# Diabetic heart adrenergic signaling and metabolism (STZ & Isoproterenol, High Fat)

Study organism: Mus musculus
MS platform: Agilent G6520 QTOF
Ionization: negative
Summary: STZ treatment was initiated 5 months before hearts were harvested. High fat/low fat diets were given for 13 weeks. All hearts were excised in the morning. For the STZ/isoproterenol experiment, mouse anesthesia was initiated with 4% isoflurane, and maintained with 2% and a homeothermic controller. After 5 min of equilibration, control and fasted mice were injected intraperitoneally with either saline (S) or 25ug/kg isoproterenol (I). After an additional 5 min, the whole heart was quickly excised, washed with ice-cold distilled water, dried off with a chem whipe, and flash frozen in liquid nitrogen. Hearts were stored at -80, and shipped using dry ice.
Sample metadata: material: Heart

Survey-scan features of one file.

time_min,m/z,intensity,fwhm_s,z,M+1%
26.54,625.326,1.4e3,12,-,-
26.54,817.391,1.3e3,10,-,-
26.54,516.272,1.3e3,9,-,-
26.56,727.333,3.1e3,24,1,47
26.56,459.284,2.7e3,45,-,-
26.56,755.367,2.6e3,20,1,59
26.56,675.335,2.5e3,33,-,-
26.56,637.323,2.1e3,33,-,-
26.56,711.320,2.1e3,26,-,-
26.56,689.333,1.6e3,20,-,-
26.56,582.334,1.5e3,22,-,-
26.56,684.321,1.5e3,8,-,-
26.56,513.263,1.4e3,21,-,-
26.56,721.333,1.3e3,24,-,-
26.56,768.344,1.3e3,22,-,-
26.57,699.351,5.1e3,18,1,50
26.57,697.323,2.9e3,20,-,-
26.57,591.309,2.7e3,41,-,-
26.57,682.326,1.9e3,14,-,-
26.57,717.352,1.7e3,13,-,-
26.57,783.373,1.6e3,13,-,-
26.57,423.254,1.6e3,50,-,-
26.57,740.350,1.6e3,12,-,-
26.57,738.333,1.6e3,14,-,-
26.57,767.354,1.5e3,13,-,-
26.57,883.407,1.5e3,9,-,-
26.57,819.375,1.4e3,6,-,-
26.57,771.354,1.4e3,13,-,-
26.57,873.416,1.4e3,13,1,56
26.57,404.208,1.4e3,13,-,-
26.57,714.339,1.4e3,8,-,-
26.57,745.352,1.3e3,12,-,-
26.57,445.253,1.3e3,19,-,-
26.59,753.344,3.3e3,13,1,51
26.59,709.324,2.1e3,30,-,-
26.59,476.301,1.7e3,12,-,-
26.59,769.339,1.5e3,7,-,-
26.59,339.016,1.4e3,42,-,-
26.59,531.270,1.3e3,14,-,-
26.59,831.369,1.3e3,19,1,77
26.59,770.354,1.3e3,15,-,-
26.59,795.363,1.3e3,16,1,73
26.61,673.336,4.0e3,34,1,56
26.61,447.253,4.0e3,70,-,-
26.61,503.256,2.8e3,42,-,-
26.61,729.336,2.7e3,23,1,55
26.61,488.256,2.3e3,22,-,-
26.61,791.354,2.2e3,17,-,-
26.61,737.339,2.0e3,16,-,-
26.61,656.320,1.8e3,8,-,-
26.61,767.336,1.7e3,14,-,-
26.61,491.249,1.5e3,22,-,-
26.61,750.329,1.3e3,13,-,-
26.61,809.385,1.3e3,10,1,82
26.62,489.259,4.0e3,49,-,-
26.62,735.338,2.5e3,16,-,-
26.62,488.265,2.1e3,33,-,-
26.62,274.037,1.7e3,30,-,-
26.62,665.312,1.6e3,23,-,-
26.62,811.376,1.5e3,22,1,63
26.62,807.343,1.3e3,9,-,-
26.64,435.261,2.8e3,51,1,31
26.64,390.233,2.6e3,53,-,-
26.64,247.030,2.5e3,125,-,-
26.64,765.339,1.9e3,29,-,-
26.64,737.333,1.8e3,14,-,-
26.64,793.355,1.7e3,19,1,76
26.64,582.342,1.6e3,35,-,-
26.64,444.221,1.5e3,28,-,-
26.66,407.260,7.0e3,54,-,-
26.66,461.255,4.8e3,57,-,-
26.66,491.252,1.6e3,31,-,-
26.66,517.266,1.4e3,8,-,-
26.66,807.333,1.3e3,10,-,-
26.67,433.274,1.1e4,46,1,35
26.67,268.886,1.5e3,79,-,-
26.67,763.320,1.4e3,15,-,-
26.69,487.261,5.7e3,55,-,-
26.69,581.341,4.3e3,45,-,-
26.69,275.204,3.0e3,40,-,-
26.69,476.306,1.7e3,37,-,-
26.69,515.264,1.7e3,14,-,-
26.71,408.260,2.2e3,32,-,-
26.71,462.257,1.9e3,45,-,-
26.71,530.295,1.6e3,23,-,-
26.72,592.306,1.6e3,19,-,-
26.72,404.212,1.4e3,34,-,-
26.74,449.268,4.1e3,47,-,-
26.74,404.990,1.5e3,9,-,-
26.74,369.099,1.4e3,10,-,-
26.76,455.111,4.3e3,12,1,41
26.76,402.991,3.1e3,14,-,-
26.76,401.130,2.5e3,15,1,43
26.76,242.161,1.7e3,8,-,-
26.76,450.282,1.5e3,41,-,-
26.76,490.275,1.5e3,25,-,-
26.77,289.041,1.4e4,15,1,22
26.77,401.126,2.6e3,6,-,-
26.77,517.259,1.5e3,26,-,-
26.79,271.085,3.1e4,12,1,20
